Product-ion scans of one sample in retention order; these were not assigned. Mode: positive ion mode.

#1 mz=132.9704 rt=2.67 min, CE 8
above 70% of base peak | 115.0062, 116.9932
30-70% | 101.0581, 114.9455, 115.0508
10-30% | 113.9618, 114.9832, 131.0470

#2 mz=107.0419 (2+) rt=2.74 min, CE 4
above 70% of base peak | 109.0742
below 10% | 110.4536

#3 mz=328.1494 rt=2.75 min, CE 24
above 70% of base peak | 328.1496
30-70% | 107.0476, 131.0476, 163.0715, 177.0500, 221.0998, 222.1086, 255.0969, 257.1137
10-30% | 103.0509, 105.0311, 119.0475, 121.0246, 145.0242, 161.0541, 163.1014, 178.0817, 181.0609, 190.9282, 195.0761, 206.0778, 223.0706, 237.0464, 252.9028, 267.0971, 283.0926, 297.0571, 312.0779

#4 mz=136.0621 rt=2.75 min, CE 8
above 70% of base peak | 108.0405, 118.0619, 119.0310, 121.0244
30-70% | 101.9529, 109.0982, 111.0401

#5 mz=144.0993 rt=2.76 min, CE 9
above 70% of base peak | 144.0989
below 10% | 102.9505, 113.9584, 115.0500, 117.0652, 118.0646, 127.0209, 128.0145, 130.0714

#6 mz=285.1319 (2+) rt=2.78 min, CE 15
above 70% of base peak | 107.0471, 269.1119
30-70% | 285.1313
10-30% | 137.0567, 143.0466, 145.0614, 147.0412, 151.1093, 161.0578, 175.0711, 178.0835, 195.5865, 196.5897, 197.0017, 209.0921, 223.0697, 237.0882, 269.6090, 526.2179
below 10% | 130.0631, 162.0636, 179.0884, 184.9985, 199.5735, 209.0030, 254.0942, 266.0913, 495.1696

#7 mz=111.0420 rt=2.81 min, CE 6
above 70% of base peak | 111.0417
below 10% | 109.0235

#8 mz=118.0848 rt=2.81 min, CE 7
above 70% of base peak | 118.0843
below 10% | 117.0569, 117.0736, 118.0392, 118.0616

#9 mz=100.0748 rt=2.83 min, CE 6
above 70% of base peak | 100.0800
30-70% | 100.1088
10-30% | 100.2745
below 10% | 100.0175

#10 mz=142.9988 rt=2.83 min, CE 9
above 70% of base peak | 102.0869
30-70% | 100.9566, 105.0281, 107.0614, 124.0389
10-30% | 127.0313, 142.9965

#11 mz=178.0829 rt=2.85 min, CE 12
above 70% of base peak | 178.0830
30-70% | 121.0219
10-30% | 119.0265
below 10% | 101.0163, 102.0149, 102.0441, 103.0100, 107.0425, 115.0014, 115.9852, 117.0533, 118.9908, 119.9859, 120.0279, 120.0770, 122.0967, 123.0282, 130.0638, 133.0996, 136.0726, 137.0456, 137.0676, 137.0800, 142.0468, 147.0406, 149.0191, 161.0181, 163.0604

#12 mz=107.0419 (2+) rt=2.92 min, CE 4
above 70% of base peak | 109.0494
30-70% | 109.0627, 111.0436
below 10% | 105.0673

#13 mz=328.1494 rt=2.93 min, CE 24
above 70% of base peak | 328.1500
30-70% | 221.1014, 255.0967
10-30% | 107.0471, 119.0480, 121.0272, 131.0467, 133.0597, 137.0328, 137.0549, 143.0465, 145.0286, 163.0944, 189.0500, 190.0809, 191.0921, 195.0736, 207.0832, 212.9436, 222.1064, 223.0729, 265.0847, 267.0926, 283.0925, 312.0809
below 10% | 237.0807, 255.0613, 313.0897

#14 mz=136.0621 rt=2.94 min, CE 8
above 70% of base peak | 136.0593
30-70% | 120.0441
10-30% | 107.0867, 109.0598, 118.9906, 119.0307, 122.0914
below 10% | 108.0873, 109.0062

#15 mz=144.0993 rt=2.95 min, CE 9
above 70% of base peak | 144.0990
10-30% | 117.0671
below 10% | 100.0184, 100.1224, 101.9820, 102.0128, 103.0388, 103.9520, 104.9536, 105.0673, 111.9851, 116.0608, 126.1118, 127.0203, 127.0911, 128.0460, 129.0652, 130.0795, 133.0476

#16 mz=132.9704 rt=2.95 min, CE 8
above 70% of base peak | 105.0673, 115.0050
30-70% | 103.0530, 115.0500, 117.0115, 132.9713
below 10% | 104.9995, 119.0399

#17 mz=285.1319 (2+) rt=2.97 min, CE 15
above 70% of base peak | 107.0474, 269.1125
30-70% | 175.0716, 285.1293
10-30% | 137.0559, 143.0467, 147.0432, 148.0466, 149.0560, 151.0714, 161.0576, 178.0841, 185.8805, 209.0933, 237.0858, 269.6097, 270.6169, 287.1420, 344.1245, 495.1706, 526.2122
below 10% | 133.0638, 145.0632, 147.9355, 182.9668, 195.5854, 218.0997, 266.0739

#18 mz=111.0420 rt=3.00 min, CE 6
above 70% of base peak | 111.0421
10-30% | 111.0782

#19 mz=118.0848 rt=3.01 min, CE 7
above 70% of base peak | 118.0845
below 10% | 100.1081

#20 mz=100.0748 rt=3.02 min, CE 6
above 70% of base peak | 100.0804, 100.1094
below 10% | 100.0246

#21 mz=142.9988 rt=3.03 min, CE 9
above 70% of base peak | 101.9800, 115.0513
30-70% | 101.0128, 125.0922
10-30% | 103.0353, 111.0429, 116.1021, 117.0661, 127.0195
below 10% | 102.0936, 117.0462

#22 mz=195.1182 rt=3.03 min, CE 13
above 70% of base peak | 138.0636
10-30% | 110.0682, 124.1091, 133.0842, 135.0403, 136.0374
below 10% | 100.0754, 107.0707, 108.0435, 113.9618, 117.9881, 118.9830, 120.9512, 134.0942, 136.9917, 138.0140, 151.0723, 152.0097, 152.1162, 153.0532, 154.0728, 164.0362, 165.0871, 169.1299, 176.0372, 177.1070, 178.0568, 179.1053

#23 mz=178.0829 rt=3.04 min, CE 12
above 70% of base peak | 178.0828
10-30% | 119.0254, 121.0218
below 10% | 101.0157, 101.0413, 102.0102, 102.0192, 103.0108, 103.0352, 107.0582, 114.9827, 117.0308, 117.0533, 118.9903, 119.8928, 120.0439, 121.0624, 123.1135, 135.0367, 136.9283, 137.0188, 140.0548, 160.0719, 161.0201, 161.0490, 162.0516, 163.0585, 176.0652

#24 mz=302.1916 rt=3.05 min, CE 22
above 70% of base peak | 102.0897
30-70% | 123.1143
10-30% | 302.1921
below 10% | 103.0931, 124.1183, 128.1038, 150.0186, 167.8696, 185.0803, 185.8802

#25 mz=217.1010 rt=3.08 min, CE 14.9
above 70% of base peak | 217.1011
below 10% | 114.9641, 114.9816, 116.9998, 117.9294, 117.9935, 119.9851, 129.9685, 133.9248, 134.9222, 140.9094, 157.0004, 159.0620, 172.9897, 197.9987

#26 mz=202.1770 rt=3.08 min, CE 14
above 70% of base peak | 102.0893, 202.1769
below 10% | 103.0923, 123.1153, 126.0488, 128.1050, 141.0648, 143.0006, 146.1160, 159.0886

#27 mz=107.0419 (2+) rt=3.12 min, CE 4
above 70% of base peak | 109.0744

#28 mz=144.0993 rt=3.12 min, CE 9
above 70% of base peak | 144.0992
below 10% | 103.9529, 106.0194, 114.0511, 116.1036, 127.0226, 141.9792

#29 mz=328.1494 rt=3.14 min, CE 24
above 70% of base peak | 255.0988, 328.1501
30-70% | 121.0252, 131.0463, 178.0836, 212.9425
10-30% | 107.0483, 145.0238, 147.0432, 169.0440, 177.0515, 190.0825, 192.0999, 195.0757, 218.0807, 221.0999, 221.1204, 222.1055, 251.0631, 257.1123, 270.0711, 271.0962, 278.0773, 278.1197, 283.0931, 297.1091, 298.1336, 313.0927

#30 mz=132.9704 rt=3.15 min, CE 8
above 70% of base peak | 132.9707
30-70% | 103.0521, 105.0676, 107.0472
10-30% | 105.0314, 112.9672, 113.9620, 114.9641, 116.0684, 118.0237, 131.0865

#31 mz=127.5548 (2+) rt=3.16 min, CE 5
above 70% of base peak | 110.0552, 129.0651, 130.0617
30-70% | 100.0502, 103.0531, 107.0398, 110.9703, 129.1004, 130.0473, 130.0835, 130.1546, 199.3978
10-30% | 129.1120, 129.4172

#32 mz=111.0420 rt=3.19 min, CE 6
above 70% of base peak | 111.0423
10-30% | 111.0780
below 10% | 110.0696

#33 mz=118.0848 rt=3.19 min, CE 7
above 70% of base peak | 118.0846
below 10% | 103.0494

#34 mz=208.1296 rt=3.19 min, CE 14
above 70% of base peak | 208.1292
10-30% | 165.0874
below 10% | 101.9924, 102.9959, 107.9283, 111.0427, 119.0247, 121.0623, 123.0012, 123.0412, 126.0191, 127.0198, 127.0509, 145.0627, 149.0521, 150.9392, 152.0690, 163.0840, 164.0694, 166.0880, 177.0700, 178.0305, 179.0897, 180.0976, 181.0593, 190.0480, 190.0792, 195.0848

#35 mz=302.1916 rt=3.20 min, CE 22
above 70% of base peak | 102.0895
10-30% | 123.1143
below 10% | 103.0919, 108.0516, 185.8803, 302.1927

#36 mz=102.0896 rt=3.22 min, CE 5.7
above 70% of base peak | 102.0897
below 10% | 102.0504

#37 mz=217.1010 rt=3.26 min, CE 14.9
above 70% of base peak | 217.1008
below 10% | 102.0901, 107.0478, 114.9827, 116.9931, 118.9916, 130.9948, 136.0061, 157.9657, 158.9480, 159.0398, 159.9759, 160.0581, 175.0323, 175.0912

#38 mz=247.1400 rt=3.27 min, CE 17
above 70% of base peak | 146.0578, 188.0671
10-30% | 118.0621, 144.0779
below 10% | 132.9697, 143.0714, 147.0608, 170.0582, 189.0701, 190.0734

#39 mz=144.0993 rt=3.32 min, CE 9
above 70% of base peak | 144.0994
below 10% | 102.0514, 127.0202

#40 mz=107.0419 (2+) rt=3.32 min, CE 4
above 70% of base peak | 108.0798
30-70% | 107.0593, 108.0629
10-30% | 107.0486
below 10% | 107.2382

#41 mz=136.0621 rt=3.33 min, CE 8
above 70% of base peak | 136.0590
30-70% | 107.0846, 118.0022, 119.0323
10-30% | 102.0371, 117.0710, 121.0393
below 10% | 120.0184

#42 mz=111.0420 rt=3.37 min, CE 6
above 70% of base peak | 111.0423
10-30% | 111.0786
below 10% | 110.0515

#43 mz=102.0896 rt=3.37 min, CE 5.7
above 70% of base peak | 102.0894
below 10% | 102.0443

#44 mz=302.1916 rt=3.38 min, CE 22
above 70% of base peak | 102.0896
30-70% | 123.1142
10-30% | 302.1889
below 10% | 108.0472, 128.1054, 137.0564, 142.1191, 164.0766, 179.0911, 184.1652, 185.8800, 187.8760, 224.9123, 242.0745, 270.1165

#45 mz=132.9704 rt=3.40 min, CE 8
above 70% of base peak | 107.0575, 107.0831, 114.9679, 116.0684, 132.9714
30-70% | 105.0310, 117.0538, 119.0323
10-30% | 114.9828

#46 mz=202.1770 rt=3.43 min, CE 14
above 70% of base peak | 102.0899, 202.1768
below 10% | 103.0921, 123.1120, 128.1014, 146.1143

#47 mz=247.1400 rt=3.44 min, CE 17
above 70% of base peak | 146.0575, 188.0672
10-30% | 118.0624, 144.0783
below 10% | 132.9705, 143.0682, 147.0611, 170.0562, 189.0706

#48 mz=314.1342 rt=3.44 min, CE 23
above 70% of base peak | 314.1338
30-70% | 298.1024, 299.1101
10-30% | 151.0735
below 10% | 105.0677, 109.0642, 121.0614, 123.0398, 134.0659, 135.1163, 145.0305, 152.0662, 163.0574, 177.0521, 178.0817, 194.0785, 238.9168, 238.9572, 254.1132, 256.0946, 256.9675, 258.1463, 270.0717, 281.0903, 284.0861, 285.0952, 286.1047, 300.1141

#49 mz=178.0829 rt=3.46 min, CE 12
above 70% of base peak | 178.0828
30-70% | 119.0257, 121.0221
10-30% | 101.0158
below 10% | 102.0109, 105.0315, 105.0423, 107.0370, 109.0372, 118.9901, 119.9917, 120.0288, 120.9620, 133.0797, 133.0968, 137.0209, 137.0575, 139.0305, 142.0438, 150.0600, 151.0693, 160.0522, 161.0535, 161.0937, 162.0495, 162.0874, 163.0574, 176.1223

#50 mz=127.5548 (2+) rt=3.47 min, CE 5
above 70% of base peak | 111.0422, 129.0655, 130.0631
30-70% | 101.0581, 104.0483, 109.0642, 129.1028
10-30% | 129.9407, 130.1591
below 10% | 110.0623

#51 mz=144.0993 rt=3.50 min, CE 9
above 70% of base peak | 144.0991
below 10% | 106.0523, 115.0518, 116.0495, 116.1033, 117.0680, 118.0619, 127.0511, 128.0570

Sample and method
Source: Homo sapiens
Acquired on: Agilent 6550 QTOF
Material: follicular fluid
Clinical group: unexplained infertility
Method: RPLC positive mode
Sample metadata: fertility status: UI; sample source: Follicular fluid
Study: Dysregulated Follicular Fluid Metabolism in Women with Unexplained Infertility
